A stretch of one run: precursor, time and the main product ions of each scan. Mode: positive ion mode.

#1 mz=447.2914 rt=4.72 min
mz 139.094 abund 11
mz 146.096 abund 6
mz 148.003 abund 10
mz 169.130 abund 10
mz 175.950 abund 9
mz 188.971 abund 15
mz 195.025 abund 11
mz 197.112 abund 9
mz 215.046 abund 8
mz 216.977 abund 8
mz 240.263 abund 8
mz 241.908 abund 8
mz 246.996 abund 13
mz 269.926 abund 8
mz 273.120 abund 10
mz 276.957 abund 12
mz 278.936 abund 9
mz 284.126 abund 10
mz 285.142 abund 7
mz 287.830 abund 11
mz 295.198 abund 11
mz 301.112 abund 11
mz 306.956 abund 14
mz 317.142 abund 6
mz 319.192 abund 5
mz 328.950 abund 10
mz 331.211 abund 10
mz 335.159 abund 8
mz 388.984 abund 7
mz 389.247 abund 10
mz 399.030 abund 13
mz 432.470 abund 6
mz 441.349 abund 10
mz 443.213 abund 8
mz 445.270 abund 13
mz 447.290 abund 100

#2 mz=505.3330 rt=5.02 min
mz 86.098 abund 7
mz 126.063 abund 7
mz 129.103 abund 7
mz 131.007 abund 8
mz 133.979 abund 10
mz 140.081 abund 10
mz 158.030 abund 10
mz 199.132 abund 9
mz 226.933 abund 14
mz 228.946 abund 7
mz 233.933 abund 9
mz 266.073 abund 8
mz 266.995 abund 8
mz 283.000 abund 8
mz 287.091 abund 7
mz 325.035 abund 9
mz 325.110 abund 7
mz 326.237 abund 9
mz 330.888 abund 8
mz 335.031 abund 7
mz 341.171 abund 6
mz 354.798 abund 6
mz 355.169 abund 10
mz 361.358 abund 8
mz 361.422 abund 7
mz 367.277 abund 8
mz 373.378 abund 6
mz 387.217 abund 9
mz 432.795 abund 7
mz 433.180 abund 8
mz 438.900 abund 8
mz 445.231 abund 10
mz 474.193 abund 9
mz 497.746 abund 10
mz 503.314 abund 9
mz 505.335 abund 100

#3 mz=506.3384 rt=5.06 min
mz 110.085 abund 27
mz 140.073 abund 37
mz 149.013 abund 33
mz 178.921 abund 35
mz 187.027 abund 25
mz 189.094 abund 24
mz 201.044 abund 34
mz 218.967 abund 27
mz 228.932 abund 24
mz 238.277 abund 25
mz 245.106 abund 20
mz 258.124 abund 24
mz 303.947 abund 25
mz 317.078 abund 25
mz 319.121 abund 26
mz 336.966 abund 32
mz 349.163 abund 24
mz 365.010 abund 30
mz 369.093 abund 31
mz 386.924 abund 21
mz 389.415 abund 20
mz 390.938 abund 22
mz 404.048 abund 20
mz 417.776 abund 21
mz 420.960 abund 24
mz 425.101 abund 29
mz 428.889 abund 26
mz 432.044 abund 21
mz 434.493 abund 23
mz 439.863 abund 26
mz 470.259 abund 20
mz 477.811 abund 22
mz 483.900 abund 25
mz 490.037 abund 32
mz 497.751 abund 24
mz 506.339 abund 100

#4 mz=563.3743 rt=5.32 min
mz 72.874 abund 12
mz 115.956 abund 8
mz 129.105 abund 14
mz 237.085 abund 10
mz 256.970 abund 8
mz 267.106 abund 12
mz 283.349 abund 9
mz 289.999 abund 8
mz 298.095 abund 13
mz 306.100 abund 9
mz 320.230 abund 9
mz 322.932 abund 13
mz 332.228 abund 10
mz 357.865 abund 11
mz 359.174 abund 13
mz 369.995 abund 10
mz 374.902 abund 7
mz 376.987 abund 11
mz 384.223 abund 14
mz 385.144 abund 10
mz 390.864 abund 8
mz 395.899 abund 9
mz 398.974 abund 12
mz 399.153 abund 8
mz 404.197 abund 9
mz 415.185 abund 7
mz 445.229 abund 7
mz 451.162 abund 9
mz 469.738 abund 13
mz 475.282 abund 8
mz 479.107 abund 9
mz 484.338 abund 11
mz 484.885 abund 12
mz 488.745 abund 10
mz 503.770 abund 13
mz 563.377 abund 100

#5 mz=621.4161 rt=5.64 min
mz 100.076 abund 13
mz 103.038 abund 9
mz 110.069 abund 9
mz 112.987 abund 8
mz 113.123 abund 10
mz 117.068 abund 11
mz 129.105 abund 9
mz 131.003 abund 10
mz 167.032 abund 9
mz 183.144 abund 10
mz 211.146 abund 9
mz 233.186 abund 7
mz 240.094 abund 7
mz 293.163 abund 9
mz 303.930 abund 9
mz 304.138 abund 10
mz 310.999 abund 10
mz 317.996 abund 9
mz 371.143 abund 9
mz 373.906 abund 9
mz 416.024 abund 9
mz 435.954 abund 10
mz 443.210 abund 8
mz 447.144 abund 7
mz 448.831 abund 10
mz 469.036 abund 10
mz 477.000 abund 8
mz 485.998 abund 10
mz 505.047 abund 8
mz 519.162 abund 9
mz 529.961 abund 10
mz 536.797 abund 10
mz 542.023 abund 15
mz 577.991 abund 11
mz 619.356 abund 9
mz 621.415 abund 100

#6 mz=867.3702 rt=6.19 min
mz 166.057 abund 2
mz 185.016 abund 2
mz 206.058 abund 2
mz 229.871 abund 2
mz 239.032 abund 3
mz 242.143 abund 2
mz 243.022 abund 2
mz 251.121 abund 2
mz 286.055 abund 2
mz 297.028 abund 2
mz 351.031 abund 2
mz 361.820 abund 2
mz 415.245 abund 2
mz 437.198 abund 7
mz 438.202 abund 2
mz 449.247 abund 3
mz 450.280 abund 2
mz 450.846 abund 2
mz 452.176 abund 3
mz 452.311 abund 2
mz 453.025 abund 2
mz 453.167 abund 100
mz 453.983 abund 2
mz 454.168 abund 21
mz 454.240 abund 4
mz 455.172 abund 16
mz 473.152 abund 2
mz 492.333 abund 3
mz 575.379 abund 2
mz 578.148 abund 2
mz 629.519 abund 2
mz 635.027 abund 2
mz 668.513 abund 2
mz 727.017 abund 2
mz 737.263 abund 2
mz 826.054 abund 2

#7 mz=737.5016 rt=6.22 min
mz 130.108 abund 15
mz 141.087 abund 13
mz 151.029 abund 12
mz 176.993 abund 12
mz 184.069 abund 11
mz 227.143 abund 12
mz 236.070 abund 10
mz 239.060 abund 17
mz 249.122 abund 11
mz 280.122 abund 13
mz 313.264 abund 13
mz 342.911 abund 10
mz 345.094 abund 9
mz 367.876 abund 10
mz 414.161 abund 9
mz 419.033 abund 10
mz 437.195 abund 43
mz 438.193 abund 18
mz 459.263 abund 13
mz 463.084 abund 10
mz 466.993 abund 15
mz 467.836 abund 11
mz 491.209 abund 12
mz 523.233 abund 10
mz 533.151 abund 9
mz 550.493 abund 13
mz 571.980 abund 10
mz 589.131 abund 12
mz 621.049 abund 11
mz 631.011 abund 10
mz 652.112 abund 12
mz 655.070 abund 12
mz 658.948 abund 14
mz 683.310 abund 8
mz 690.395 abund 8
mz 737.500 abund 100

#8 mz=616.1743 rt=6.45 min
mz 74.038 abund 7
mz 129.105 abund 11
mz 179.027 abund 11
mz 198.978 abund 7
mz 200.997 abund 9
mz 214.915 abund 9
mz 215.139 abund 10
mz 255.170 abund 9
mz 270.119 abund 8
mz 303.009 abund 7
mz 311.118 abund 7
mz 317.121 abund 9
mz 381.113 abund 8
mz 385.279 abund 12
mz 404.464 abund 10
mz 456.116 abund 7
mz 457.229 abund 9
mz 470.703 abund 9
mz 483.193 abund 8
mz 497.179 abund 9
mz 503.199 abund 10
mz 509.217 abund 10
mz 510.206 abund 8
mz 515.270 abund 10
mz 527.214 abund 29
mz 528.217 abund 18
mz 556.196 abund 13
mz 557.051 abund 8
mz 557.168 abund 32
mz 558.172 abund 31
mz 559.164 abund 8
mz 559.230 abund 9
mz 569.231 abund 10
mz 570.199 abund 8
mz 614.231 abund 16
mz 616.176 abund 100

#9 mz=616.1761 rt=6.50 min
mz 124.934 abund 6
mz 126.123 abund 6
mz 141.162 abund 6
mz 155.010 abund 7
mz 163.114 abund 9
mz 203.175 abund 6
mz 223.155 abund 7
mz 233.059 abund 6
mz 267.109 abund 8
mz 276.009 abund 6
mz 282.280 abund 13
mz 282.722 abund 6
mz 283.282 abund 6
mz 283.308 abund 6
mz 299.049 abund 7
mz 310.963 abund 9
mz 377.670 abund 6
mz 383.042 abund 7
mz 386.279 abund 7
mz 461.169 abund 6
mz 485.139 abund 7
mz 498.190 abund 6
mz 503.190 abund 19
mz 504.187 abund 8
mz 510.198 abund 6
mz 512.165 abund 6
mz 526.338 abund 9
mz 527.150 abund 6
mz 527.212 abund 11
mz 557.164 abund 39
mz 558.169 abund 27
mz 559.201 abund 6
mz 561.140 abund 6
mz 573.159 abund 6
mz 614.181 abund 7
mz 616.174 abund 100

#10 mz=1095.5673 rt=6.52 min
mz 184.074 abund 11
mz 216.059 abund 4
mz 269.228 abund 3
mz 273.077 abund 3
mz 311.242 abund 3
mz 324.111 abund 3
mz 334.333 abund 4
mz 354.274 abund 5
mz 377.724 abund 3
mz 385.182 abund 3
mz 385.273 abund 100
mz 385.339 abund 6
mz 386.278 abund 24
mz 387.280 abund 7
mz 387.286 abund 8
mz 483.233 abund 3
mz 509.245 abund 3
mz 522.614 abund 3
mz 524.275 abund 6
mz 524.866 abund 3
mz 525.280 abund 4
mz 526.294 abund 76
mz 526.402 abund 7
mz 527.296 abund 31
mz 527.367 abund 4
mz 528.311 abund 7
mz 544.349 abund 5
mz 548.278 abund 4
mz 550.385 abund 3
mz 566.322 abund 6
mz 567.325 abund 4
mz 568.335 abund 32
mz 569.341 abund 16
mz 570.275 abund 7
mz 570.342 abund 7
mz 592.266 abund 7

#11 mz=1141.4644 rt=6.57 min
mz 123.121 abund 10
mz 140.823 abund 6
mz 184.068 abund 7
mz 354.189 abund 6
mz 354.305 abund 5
mz 393.991 abund 8
mz 398.267 abund 8
mz 502.285 abund 5
mz 521.206 abund 7
mz 526.294 abund 7
mz 527.302 abund 8
mz 548.266 abund 6
mz 549.272 abund 7
mz 568.351 abund 8
mz 569.359 abund 7
mz 571.298 abund 11
mz 585.018 abund 7
mz 604.051 abund 6
mz 614.193 abund 21
mz 615.166 abund 8
mz 615.651 abund 6
mz 616.075 abund 7
mz 616.176 abund 100
mz 617.179 abund 41
mz 618.184 abund 24
mz 634.176 abund 12
mz 634.216 abund 7
mz 721.123 abund 6
mz 805.631 abund 8
mz 1004.534 abund 6
mz 1049.506 abund 9
mz 1091.539 abund 6
mz 1097.551 abund 6
mz 1122.405 abund 6
mz 1136.515 abund 6
mz 1141.455 abund 12

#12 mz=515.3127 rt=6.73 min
mz 75.874 abund 10
mz 81.068 abund 12
mz 86.098 abund 11
mz 90.091 abund 8
mz 137.078 abund 8
mz 143.015 abund 11
mz 146.981 abund 46
mz 184.071 abund 13
mz 199.975 abund 11
mz 215.072 abund 10
mz 233.961 abund 9
mz 241.127 abund 10
mz 263.195 abund 11
mz 279.052 abund 9
mz 312.722 abund 7
mz 313.211 abund 8
mz 313.274 abund 23
mz 313.333 abund 14
mz 314.271 abund 13
mz 335.257 abund 9
mz 337.017 abund 9
mz 360.177 abund 11
mz 361.280 abund 11
mz 389.215 abund 8
mz 397.170 abund 7
mz 417.249 abund 8
mz 449.715 abund 8
mz 458.914 abund 10
mz 459.246 abund 100
mz 460.252 abund 14
mz 463.747 abund 8
mz 478.333 abund 11
mz 479.203 abund 10
mz 491.169 abund 8
mz 496.376 abund 9
mz 503.043 abund 9

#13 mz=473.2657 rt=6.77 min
mz 82.018 abund 4
mz 97.121 abund 5
mz 104.106 abund 8
mz 110.103 abund 7
mz 120.965 abund 6
mz 140.064 abund 7
mz 145.998 abund 6
mz 164.011 abund 7
mz 198.928 abund 7
mz 211.033 abund 6
mz 220.933 abund 5
mz 221.075 abund 5
mz 225.107 abund 6
mz 238.041 abund 7
mz 301.112 abund 4
mz 302.169 abund 4
mz 308.962 abund 4
mz 311.262 abund 4
mz 313.270 abund 13
mz 314.275 abund 7
mz 319.029 abund 6
mz 351.653 abund 6
mz 364.870 abund 5
mz 376.081 abund 7
mz 401.185 abund 5
mz 415.228 abund 12
mz 417.123 abund 6
mz 432.086 abund 5
mz 432.251 abund 5
mz 433.233 abund 100
mz 434.235 abund 12
mz 434.469 abund 5
mz 434.755 abund 4
mz 438.343 abund 6
mz 466.310 abund 6
mz 471.367 abund 6

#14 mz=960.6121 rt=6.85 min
mz 104.107 abund 7
mz 111.083 abund 8
mz 184.073 abund 10
mz 198.050 abund 8
mz 216.063 abund 6
mz 228.018 abund 7
mz 290.911 abund 6
mz 339.288 abund 100
mz 339.348 abund 9
mz 340.294 abund 23
mz 341.314 abund 6
mz 342.183 abund 7
mz 343.169 abund 7
mz 366.109 abund 6
mz 381.194 abund 6
mz 480.306 abund 52
mz 480.723 abund 6
mz 481.224 abund 7
mz 481.312 abund 16
mz 482.381 abund 8
mz 485.260 abund 8
mz 496.336 abund 7
mz 498.355 abund 5
mz 518.324 abund 11
mz 523.360 abund 6
mz 524.384 abund 9
mz 544.024 abund 7
mz 544.339 abund 9
mz 556.184 abund 6
mz 581.351 abund 6
mz 659.182 abund 7
mz 760.337 abund 6
mz 860.498 abund 6
mz 883.933 abund 8
mz 887.465 abund 7
mz 958.989 abund 6

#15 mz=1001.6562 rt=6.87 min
mz 104.106 abund 13
mz 184.072 abund 56
mz 184.098 abund 7
mz 339.286 abund 72
mz 339.334 abund 5
mz 340.291 abund 9
mz 344.219 abund 5
mz 345.046 abund 6
mz 392.970 abund 9
mz 418.814 abund 6
mz 419.249 abund 6
mz 434.987 abund 5
mz 459.242 abund 6
mz 462.312 abund 10
mz 463.305 abund 6
mz 475.199 abund 6
mz 480.309 abund 27
mz 482.314 abund 6
mz 496.335 abund 6
mz 499.780 abund 6
mz 518.321 abund 28
mz 519.322 abund 8
mz 522.353 abund 100
mz 523.357 abund 42
mz 523.427 abund 5
mz 523.474 abund 5
mz 524.298 abund 15
mz 524.355 abund 7
mz 544.338 abund 7
mz 562.314 abund 6
mz 798.376 abund 7
mz 829.469 abund 6
mz 872.493 abund 5
mz 930.414 abund 5
mz 945.451 abund 5
mz 962.045 abund 5

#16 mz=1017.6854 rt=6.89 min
mz 88.036 abund 17
mz 104.108 abund 12
mz 105.107 abund 10
mz 148.010 abund 10
mz 184.072 abund 15
mz 185.075 abund 9
mz 292.098 abund 11
mz 312.378 abund 9
mz 340.291 abund 15
mz 382.666 abund 12
mz 403.957 abund 9
mz 443.251 abund 11
mz 461.152 abund 9
mz 462.284 abund 12
mz 479.329 abund 12
mz 480.300 abund 22
mz 496.345 abund 100
mz 496.426 abund 12
mz 497.348 abund 54
mz 504.291 abund 13
mz 517.831 abund 11
mz 518.326 abund 23
mz 522.354 abund 59
mz 523.371 abund 9
mz 525.285 abund 10
mz 526.274 abund 11
mz 544.335 abund 40
mz 545.341 abund 15
mz 562.190 abund 11
mz 625.465 abund 13
mz 675.217 abund 13
mz 952.002 abund 11
mz 954.586 abund 12
mz 972.523 abund 9
mz 980.020 abund 11
mz 1017.690 abund 17

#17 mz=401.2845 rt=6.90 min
mz 119.097 abund 5
mz 121.100 abund 13
mz 137.087 abund 11
mz 179.184 abund 15
mz 199.020 abund 9
mz 217.073 abund 7
mz 218.928 abund 9
mz 221.226 abund 13
mz 223.740 abund 9
mz 265.250 abund 8
mz 281.151 abund 10
mz 283.151 abund 5
mz 296.289 abund 20
mz 297.302 abund 8
mz 298.300 abund 8
mz 310.112 abund 5
mz 312.040 abund 12
mz 352.862 abund 8
mz 399.323 abund 12
mz 401.286 abund 100

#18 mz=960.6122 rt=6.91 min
mz 101.871 abund 2
mz 161.090 abund 2
mz 184.076 abund 2
mz 214.748 abund 2
mz 216.061 abund 2
mz 241.831 abund 2
mz 265.250 abund 3
mz 290.907 abund 2
mz 308.303 abund 2
mz 339.290 abund 30
mz 340.290 abund 4
mz 340.355 abund 2
mz 349.175 abund 2
mz 382.149 abund 2
mz 419.250 abund 2
mz 437.016 abund 2
mz 441.724 abund 2
mz 450.693 abund 2
mz 462.299 abund 10
mz 463.298 abund 2
mz 475.203 abund 2
mz 478.767 abund 2
mz 480.308 abund 100
mz 481.311 abund 40
mz 481.957 abund 2
mz 482.148 abund 2
mz 482.306 abund 7
mz 483.332 abund 2
mz 483.995 abund 2
mz 502.306 abund 3
mz 522.359 abund 2
mz 523.405 abund 2
mz 524.278 abund 2
mz 545.353 abund 2
mz 629.538 abund 2
mz 646.196 abund 2

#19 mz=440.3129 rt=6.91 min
mz 85.897 abund 8
mz 107.052 abund 11
mz 107.080 abund 13
mz 116.074 abund 14
mz 124.020 abund 13
mz 124.998 abund 13
mz 133.086 abund 10
mz 136.929 abund 12
mz 140.066 abund 6
mz 155.011 abund 15
mz 173.019 abund 10
mz 184.076 abund 12
mz 212.975 abund 15
mz 213.989 abund 9
mz 221.107 abund 7
mz 225.044 abund 10
mz 237.118 abund 9
mz 246.721 abund 8
mz 266.285 abund 100
mz 266.326 abund 10
mz 267.245 abund 13
mz 267.284 abund 24
mz 268.298 abund 12
mz 268.918 abund 9
mz 269.136 abund 6
mz 284.298 abund 20
mz 285.295 abund 25
mz 286.294 abund 6
mz 299.290 abund 8
mz 325.336 abund 10
mz 356.226 abund 12
mz 364.259 abund 20
mz 367.083 abund 8
mz 367.327 abund 12
mz 371.150 abund 11
mz 372.818 abund 9

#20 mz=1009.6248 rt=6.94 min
mz 166.947 abund 9
mz 167.171 abund 8
mz 184.073 abund 9
mz 270.125 abund 9
mz 297.261 abund 14
mz 339.288 abund 13
mz 340.281 abund 17
mz 389.305 abund 100
mz 389.387 abund 12
mz 389.670 abund 8
mz 390.164 abund 9
mz 390.306 abund 51
mz 440.297 abund 8
mz 441.251 abund 9
mz 456.425 abund 10
mz 462.297 abund 11
mz 463.301 abund 9
mz 468.252 abund 9
mz 479.764 abund 9
mz 480.307 abund 69
mz 481.314 abund 10
mz 518.306 abund 8
mz 522.352 abund 51
mz 523.350 abund 11
mz 523.437 abund 10
mz 524.266 abund 10
mz 528.304 abund 9
mz 530.320 abund 91
mz 531.325 abund 47
mz 544.335 abund 27
mz 552.546 abund 9
mz 553.327 abund 8
mz 570.378 abund 9
mz 603.176 abund 8
mz 639.221 abund 10
mz 936.480 abund 8

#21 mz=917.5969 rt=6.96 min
mz 104.106 abund 11
mz 184.081 abund 11
mz 186.077 abund 9
mz 204.080 abund 11
mz 216.061 abund 12
mz 333.178 abund 12
mz 339.292 abund 44
mz 339.338 abund 15
mz 395.970 abund 13
mz 405.132 abund 9
mz 408.018 abund 10
mz 419.281 abund 11
mz 420.283 abund 10
mz 420.291 abund 9
mz 438.173 abund 14
mz 438.295 abund 60
mz 439.302 abund 24
mz 443.778 abund 14
mz 462.295 abund 22
mz 463.311 abund 15
mz 463.481 abund 9
mz 480.310 abund 100
mz 481.309 abund 28
mz 485.260 abund 10
mz 522.357 abund 19
mz 523.351 abund 10
mz 541.352 abund 10
mz 541.833 abund 12
mz 544.333 abund 17
mz 544.418 abund 12
mz 545.348 abund 14
mz 546.355 abund 10
mz 547.349 abund 12
mz 562.237 abund 10
mz 674.153 abund 14
mz 858.317 abund 10

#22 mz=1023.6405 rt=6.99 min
mz 104.109 abund 15
mz 184.076 abund 6
mz 201.087 abund 5
mz 366.273 abund 5
mz 395.246 abund 4
mz 422.070 abund 6
mz 484.986 abund 5
mz 485.270 abund 10
mz 494.337 abund 6
mz 496.337 abund 10
mz 497.347 abund 5
mz 497.396 abund 6
mz 505.556 abund 6
mz 522.357 abund 41
mz 523.356 abund 12
mz 524.274 abund 4
mz 524.365 abund 6
mz 543.329 abund 5
mz 544.338 abund 100
mz 545.339 abund 44
mz 545.393 abund 5
mz 546.261 abund 4
mz 546.344 abund 7
mz 548.554 abund 5
mz 552.318 abund 6
mz 571.519 abund 6
mz 574.274 abund 6
mz 636.240 abund 5
mz 716.672 abund 6
mz 894.323 abund 6
mz 945.047 abund 7
mz 989.108 abund 4
mz 1006.003 abund 8
mz 1014.640 abund 4
mz 1018.722 abund 4
mz 1021.242 abund 5

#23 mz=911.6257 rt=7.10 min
mz 104.106 abund 14
mz 118.096 abund 11
mz 167.043 abund 11
mz 175.128 abund 15
mz 214.166 abund 12
mz 233.177 abund 10
mz 283.017 abund 11
mz 320.123 abund 11
mz 330.766 abund 9
mz 377.276 abund 12
mz 440.677 abund 12
mz 459.216 abund 13
mz 464.303 abund 9
mz 473.264 abund 9
mz 486.287 abund 9
mz 486.317 abund 12
mz 489.237 abund 14
mz 490.134 abund 14
mz 506.307 abund 14
mz 508.277 abund 10
mz 508.314 abund 10
mz 514.259 abund 10
mz 528.301 abund 9
mz 530.089 abund 10
mz 532.320 abund 11
mz 545.620 abund 16
mz 572.246 abund 10
mz 670.859 abund 14
mz 682.390 abund 11
mz 685.150 abund 10
mz 710.284 abund 10
mz 722.334 abund 10
mz 782.398 abund 10
mz 815.530 abund 11
mz 851.674 abund 16
mz 911.627 abund 100

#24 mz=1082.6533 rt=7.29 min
mz 144.185 abund 6
mz 292.095 abund 5
mz 303.037 abund 3
mz 305.853 abund 4
mz 310.319 abund 6
mz 313.834 abund 4
mz 327.240 abund 4
mz 327.938 abund 4
mz 339.287 abund 5
mz 340.273 abund 4
mz 341.304 abund 100
mz 342.306 abund 17
mz 343.320 abund 4
mz 344.322 abund 4
mz 366.144 abund 5
mz 407.224 abund 5
mz 462.279 abund 4
mz 471.955 abund 5
mz 478.207 abund 4
mz 480.308 abund 6
mz 482.272 abund 6
mz 482.322 abund 72
mz 482.386 abund 4
mz 483.328 abund 14
mz 483.433 abund 6
mz 502.299 abund 4
mz 505.364 abund 4
mz 526.300 abund 5
mz 527.283 abund 4
mz 556.348 abund 4
mz 645.298 abund 5
mz 646.313 abund 6
mz 651.899 abund 4
mz 702.155 abund 4
mz 706.296 abund 4
mz 1005.285 abund 4

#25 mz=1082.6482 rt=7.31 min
mz 124.930 abund 8
mz 274.090 abund 9
mz 310.196 abund 9
mz 339.284 abund 9
mz 339.335 abund 7
mz 341.223 abund 8
mz 341.302 abund 100
mz 342.309 abund 24
mz 342.370 abund 8
mz 343.311 abund 13
mz 365.201 abund 7
mz 415.156 abund 6
mz 452.316 abund 6
mz 464.321 abund 18
mz 465.302 abund 9
mz 480.301 abund 10
mz 480.365 abund 7
mz 481.333 abund 8
mz 482.323 abund 36
mz 483.332 abund 13
mz 484.334 abund 7
mz 504.318 abund 8
mz 505.296 abund 6
mz 515.333 abund 7
mz 516.227 abund 8
mz 524.366 abund 7
mz 546.353 abund 11
mz 548.291 abund 6
mz 556.343 abund 7
mz 560.363 abund 7
mz 583.303 abund 8
mz 599.268 abund 8
mz 645.262 abund 6
mz 645.297 abund 6
mz 807.404 abund 7
mz 974.347 abund 8

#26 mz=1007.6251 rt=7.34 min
mz 95.086 abund 7
mz 150.117 abund 6
mz 184.076 abund 16
mz 266.261 abund 7
mz 310.312 abund 11
mz 310.351 abund 8
mz 325.215 abund 8
mz 339.276 abund 7
mz 340.287 abund 6
mz 341.264 abund 8
mz 341.304 abund 100
mz 341.353 abund 15
mz 342.305 abund 24
mz 343.313 abund 7
mz 344.311 abund 11
mz 385.272 abund 6
mz 427.215 abund 8
mz 443.263 abund 6
mz 464.300 abund 10
mz 480.304 abund 24
mz 482.324 abund 60
mz 483.320 abund 9
mz 488.279 abund 7
mz 495.487 abund 6
mz 508.299 abund 6
mz 524.369 abund 27
mz 526.308 abund 8
mz 526.376 abund 6
mz 549.322 abund 6
mz 564.260 abund 7
mz 565.362 abund 6
mz 580.243 abund 6
mz 644.282 abund 6
mz 889.076 abund 8
mz 934.340 abund 6
mz 1002.670 abund 6

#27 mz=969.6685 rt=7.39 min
mz 117.090 abund 22
mz 154.184 abund 12
mz 198.052 abund 11
mz 217.062 abund 11
mz 233.174 abund 12
mz 264.826 abund 13
mz 292.214 abund 12
mz 293.169 abund 12
mz 311.304 abund 14
mz 341.304 abund 57
mz 341.348 abund 12
mz 342.308 abund 47
mz 456.269 abund 10
mz 460.107 abund 11
mz 464.313 abund 12
mz 464.993 abund 11
mz 465.323 abund 27
mz 466.078 abund 12
mz 466.311 abund 27
mz 467.319 abund 12
mz 474.454 abund 10
mz 482.327 abund 97
mz 483.325 abund 94
mz 483.395 abund 10
mz 484.014 abund 10
mz 484.327 abund 100
mz 484.399 abund 10
mz 485.332 abund 43
mz 486.338 abund 14
mz 489.747 abund 12
mz 524.361 abund 16
mz 627.286 abund 13
mz 666.464 abund 10
mz 873.732 abund 12
mz 965.642 abund 16
mz 969.673 abund 55

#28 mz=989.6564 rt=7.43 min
mz 93.071 abund 4
mz 112.049 abund 5
mz 132.154 abund 6
mz 201.143 abund 4
mz 216.059 abund 5
mz 267.080 abund 4
mz 339.287 abund 5
mz 341.305 abund 14
mz 342.305 abund 6
mz 367.321 abund 100
mz 368.324 abund 26
mz 369.320 abund 4
mz 397.288 abund 4
mz 461.260 abund 12
mz 464.312 abund 17
mz 465.318 abund 6
mz 466.315 abund 10
mz 482.322 abund 89
mz 482.393 abund 5
mz 483.328 abund 10
mz 484.336 abund 6
mz 490.331 abund 7
mz 504.305 abund 94
mz 504.363 abund 7
mz 505.257 abund 5
mz 505.308 abund 28
mz 505.365 abund 4
mz 506.320 abund 4
mz 508.340 abund 56
mz 508.435 abund 5
mz 509.343 abund 24
mz 509.406 abund 7
mz 526.402 abund 4
mz 528.370 abund 5
mz 538.251 abund 5
mz 632.340 abund 5

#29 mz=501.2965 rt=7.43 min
mz 109.112 abund 4
mz 120.970 abund 9
mz 120.997 abund 3
mz 129.053 abund 3
mz 145.096 abund 3
mz 155.010 abund 3
mz 164.032 abund 3
mz 176.992 abund 3
mz 204.893 abund 3
mz 225.883 abund 4
mz 249.250 abund 3
mz 254.925 abund 3
mz 273.830 abund 3
mz 308.780 abund 3
mz 319.871 abund 4
mz 327.236 abund 3
mz 341.307 abund 21
mz 347.053 abund 3
mz 361.271 abund 3
mz 381.271 abund 4
mz 381.334 abund 3
mz 441.895 abund 4
mz 443.253 abund 15
mz 443.301 abund 6
mz 443.356 abund 4
mz 444.262 abund 4
mz 459.240 abund 6
mz 461.118 abund 4
mz 461.264 abund 100
mz 462.266 abund 15
mz 477.177 abund 3
mz 480.265 abund 3
mz 486.289 abund 6
mz 495.238 abund 6
mz 496.233 abund 4
mz 499.260 abund 3

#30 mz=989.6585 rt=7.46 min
mz 104.109 abund 12
mz 184.068 abund 16
mz 215.971 abund 11
mz 246.135 abund 12
mz 310.309 abund 12
mz 329.687 abund 12
mz 336.310 abund 15
mz 341.306 abund 27
mz 342.310 abund 13
mz 367.319 abund 64
mz 367.381 abund 14
mz 368.321 abund 39
mz 369.327 abund 27
mz 383.223 abund 13
mz 421.265 abund 21
mz 421.328 abund 14
mz 461.259 abund 18
mz 461.306 abund 12
mz 464.311 abund 23
mz 465.315 abund 15
mz 478.308 abund 13
mz 482.325 abund 47
mz 483.326 abund 30
mz 503.217 abund 15
mz 504.312 abund 58
mz 505.310 abund 21
mz 508.338 abund 100
mz 509.347 abund 46
mz 510.357 abund 12
mz 524.371 abund 23
mz 525.372 abund 37
mz 546.354 abund 39
mz 546.406 abund 12
mz 547.361 abund 19
mz 548.379 abund 12
mz 848.117 abund 12

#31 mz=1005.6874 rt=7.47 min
mz 104.107 abund 5
mz 104.125 abund 2
mz 184.072 abund 7
mz 184.981 abund 2
mz 242.846 abund 2
mz 250.983 abund 2
mz 253.154 abund 2
mz 322.197 abund 2
mz 341.306 abund 2
mz 421.276 abund 2
mz 435.277 abund 2
mz 441.240 abund 2
mz 452.016 abund 2
mz 454.229 abund 2
mz 464.308 abund 2
mz 482.329 abund 2
mz 483.320 abund 3
mz 502.294 abund 2
mz 502.512 abund 2
mz 504.301 abund 2
mz 506.312 abund 2
mz 506.356 abund 5
mz 518.909 abund 2
mz 522.369 abund 2
mz 524.371 abund 100
mz 524.441 abund 3
mz 524.860 abund 2
mz 525.374 abund 34
mz 525.481 abund 2
mz 526.279 abund 2
mz 526.374 abund 11
mz 527.385 abund 3
mz 546.354 abund 8
mz 547.344 abund 3
mz 615.587 abund 2
mz 688.485 abund 2

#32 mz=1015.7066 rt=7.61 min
mz 184.068 abund 8
mz 266.197 abund 7
mz 411.309 abund 6
mz 443.243 abund 7
mz 445.266 abund 10
mz 448.995 abund 10
mz 466.338 abund 10
mz 467.347 abund 13
mz 475.212 abund 7
mz 488.311 abund 12
mz 493.242 abund 6
mz 496.794 abund 8
mz 512.318 abund 6
mz 524.361 abund 8
mz 525.682 abund 11
mz 532.356 abund 9
mz 532.415 abund 10
mz 546.359 abund 15
mz 546.749 abund 6
mz 547.344 abund 7
mz 548.375 abund 10
mz 549.798 abund 6
mz 550.390 abund 100
mz 550.456 abund 10
mz 551.388 abund 38
mz 551.468 abund 9
mz 552.399 abund 8
mz 553.337 abund 7
mz 572.357 abund 8
mz 573.375 abund 7
mz 662.355 abund 10
mz 699.544 abund 7
mz 803.794 abund 8
mz 828.536 abund 7
mz 919.152 abund 7
mz 1011.572 abund 10

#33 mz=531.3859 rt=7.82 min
mz 98.985 abund 12
mz 137.041 abund 12
mz 171.082 abund 10
mz 176.993 abund 11
mz 181.028 abund 8
mz 184.081 abund 10
mz 185.083 abund 7
mz 186.145 abund 12
mz 199.099 abund 10
mz 204.978 abund 10
mz 211.030 abund 13
mz 233.080 abund 12
mz 256.272 abund 7
mz 264.277 abund 7
mz 266.252 abund 8
mz 283.014 abund 8
mz 293.282 abund 8
mz 320.208 abund 8
mz 358.316 abund 10
mz 359.178 abund 8
mz 383.180 abund 10
mz 389.301 abund 9
mz 391.285 abund 8
mz 393.337 abund 9
mz 394.336 abund 12
mz 399.260 abund 6
mz 408.994 abund 9
mz 413.214 abund 9
mz 414.237 abund 10
mz 416.254 abund 12
mz 461.207 abund 6
mz 472.292 abund 9
mz 487.315 abund 9
mz 514.372 abund 7
mz 528.429 abund 7
mz 531.390 abund 100

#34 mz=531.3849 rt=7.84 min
mz 105.078 abund 11
mz 117.089 abund 8
mz 120.968 abund 11
mz 136.059 abund 6
mz 145.010 abund 9
mz 145.122 abund 9
mz 150.056 abund 15
mz 173.017 abund 10
mz 176.066 abund 8
mz 242.289 abund 14
mz 259.215 abund 10
mz 266.940 abund 8
mz 277.328 abund 9
mz 294.315 abund 7
mz 301.161 abund 5
mz 329.098 abund 9
mz 367.183 abund 9
mz 368.342 abund 5
mz 369.323 abund 5
mz 382.204 abund 6
mz 389.305 abund 5
mz 390.299 abund 7
mz 391.914 abund 11
mz 392.320 abund 6
mz 399.876 abund 6
mz 414.076 abund 7
mz 415.278 abund 6
mz 457.382 abund 10
mz 475.308 abund 10
mz 487.270 abund 15
mz 489.304 abund 7
mz 498.554 abund 12
mz 531.384 abund 100

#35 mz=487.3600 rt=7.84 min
mz 111.984 abund 12
mz 113.968 abund 12
mz 121.059 abund 12
mz 149.093 abund 7
mz 153.091 abund 11
mz 164.925 abund 12
mz 176.991 abund 13
mz 181.156 abund 12
mz 184.071 abund 11
mz 186.908 abund 11
mz 195.008 abund 6
mz 231.090 abund 12
mz 277.143 abund 9
mz 295.158 abund 11
mz 299.050 abund 8
mz 314.088 abund 8
mz 316.761 abund 10
mz 318.167 abund 10
mz 318.319 abund 9
mz 325.889 abund 11
mz 331.979 abund 11
mz 343.213 abund 8
mz 348.006 abund 8
mz 372.247 abund 8
mz 383.149 abund 8
mz 393.021 abund 9
mz 427.269 abund 13
mz 445.271 abund 9
mz 471.338 abund 8
mz 484.772 abund 6
mz 485.258 abund 6
mz 487.363 abund 100

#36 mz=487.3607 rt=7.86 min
mz 65.998 abund 5
mz 118.087 abund 7
mz 137.058 abund 6
mz 146.106 abund 10
mz 176.072 abund 8
mz 185.135 abund 8
mz 200.105 abund 9
mz 202.134 abund 7
mz 209.052 abund 10
mz 231.206 abund 7
mz 238.222 abund 11
mz 243.141 abund 10
mz 247.015 abund 10
mz 283.835 abund 7
mz 289.141 abund 11
mz 311.318 abund 9
mz 313.272 abund 8
mz 374.210 abund 4
mz 391.097 abund 7
mz 427.232 abund 7
mz 445.271 abund 6
mz 487.357 abund 100

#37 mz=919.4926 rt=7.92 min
mz 117.096 abund 21
mz 144.059 abund 24
mz 145.101 abund 21
mz 180.023 abund 24
mz 186.074 abund 19
mz 197.049 abund 21
mz 204.086 abund 37
mz 238.068 abund 18
mz 274.094 abund 73
mz 275.095 abund 18
mz 280.152 abund 23
mz 292.104 abund 100
mz 293.103 abund 31
mz 295.834 abund 19
mz 342.319 abund 17
mz 366.139 abund 94
mz 367.149 abund 21
mz 389.078 abund 19
mz 544.140 abund 16
mz 548.537 abund 45
mz 580.172 abund 18
mz 637.168 abund 24
mz 647.339 abund 17
mz 675.372 abund 17
mz 688.208 abund 18
mz 696.504 abund 16
mz 710.598 abund 17
mz 710.640 abund 23
mz 726.288 abund 22
mz 745.257 abund 19
mz 794.637 abund 18
mz 797.141 abund 17
mz 830.500 abund 18
mz 862.516 abund 16
mz 916.539 abund 18
mz 917.140 abund 16

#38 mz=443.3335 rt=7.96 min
mz 121.109 abund 8
mz 144.008 abund 11
mz 150.046 abund 12
mz 153.122 abund 9
mz 162.047 abund 8
mz 168.141 abund 6
mz 175.112 abund 12
mz 175.147 abund 9
mz 183.093 abund 6
mz 184.081 abund 7
mz 191.042 abund 7
mz 203.175 abund 9
mz 204.026 abund 9
mz 226.936 abund 8
mz 246.952 abund 7
mz 264.215 abund 8
mz 264.267 abund 18
mz 295.014 abund 13
mz 296.244 abund 6
mz 296.285 abund 6
mz 322.255 abund 9
mz 340.273 abund 9
mz 357.165 abund 9
mz 379.306 abund 5
mz 385.167 abund 11
mz 395.250 abund 7
mz 425.275 abund 10
mz 425.311 abund 11
mz 426.238 abund 5
mz 426.299 abund 10
mz 443.335 abund 100

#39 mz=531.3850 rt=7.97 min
mz 79.057 abund 13
mz 115.018 abund 10
mz 117.089 abund 18
mz 120.972 abund 7
mz 131.082 abund 11
mz 132.109 abund 13
mz 135.024 abund 9
mz 161.019 abund 9
mz 164.012 abund 12
mz 164.925 abund 12
mz 166.978 abund 10
mz 185.159 abund 13
mz 195.986 abund 8
mz 237.023 abund 7
mz 264.280 abund 7
mz 286.069 abund 7
mz 299.166 abund 9
mz 299.968 abund 9
mz 316.170 abund 10
mz 327.988 abund 10
mz 339.214 abund 8
mz 340.141 abund 12
mz 352.224 abund 7
mz 369.335 abund 12
mz 370.351 abund 12
mz 390.294 abund 9
mz 391.324 abund 12
mz 401.093 abund 11
mz 414.241 abund 11
mz 417.346 abund 10
mz 430.442 abund 8
mz 463.978 abund 9
mz 469.328 abund 8
mz 472.270 abund 7
mz 487.284 abund 8
mz 531.387 abund 100

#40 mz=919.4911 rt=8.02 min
mz 132.020 abund 17
mz 154.054 abund 16
mz 167.032 abund 16
mz 184.071 abund 18
mz 186.080 abund 37
mz 187.079 abund 16
mz 204.087 abund 18
mz 204.123 abund 16
mz 205.087 abund 15
mz 256.091 abund 15
mz 274.092 abund 89
mz 275.093 abund 22
mz 280.149 abund 18
mz 289.346 abund 17
mz 292.103 abund 89
mz 366.144 abund 100
mz 367.136 abund 64
mz 368.139 abund 17
mz 425.268 abund 16
mz 515.960 abund 18
mz 516.269 abund 17
mz 518.248 abund 15
mz 528.178 abund 17
mz 529.815 abund 15
mz 534.299 abund 17
mz 538.401 abund 20
mz 545.040 abund 16
mz 548.537 abund 39
mz 599.512 abund 19
mz 708.565 abund 16
mz 712.633 abund 15
mz 728.626 abund 15
mz 809.445 abund 15
mz 815.525 abund 16
mz 836.497 abund 16
mz 874.637 abund 20

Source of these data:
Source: Mus musculus
Mass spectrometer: maXis
Sex: female
Extract: methanol-water (1:1)
Genotype: germ free
Health: healthy
Method: extraction methanol-water (1:1); C18 positive ESI
Dataset: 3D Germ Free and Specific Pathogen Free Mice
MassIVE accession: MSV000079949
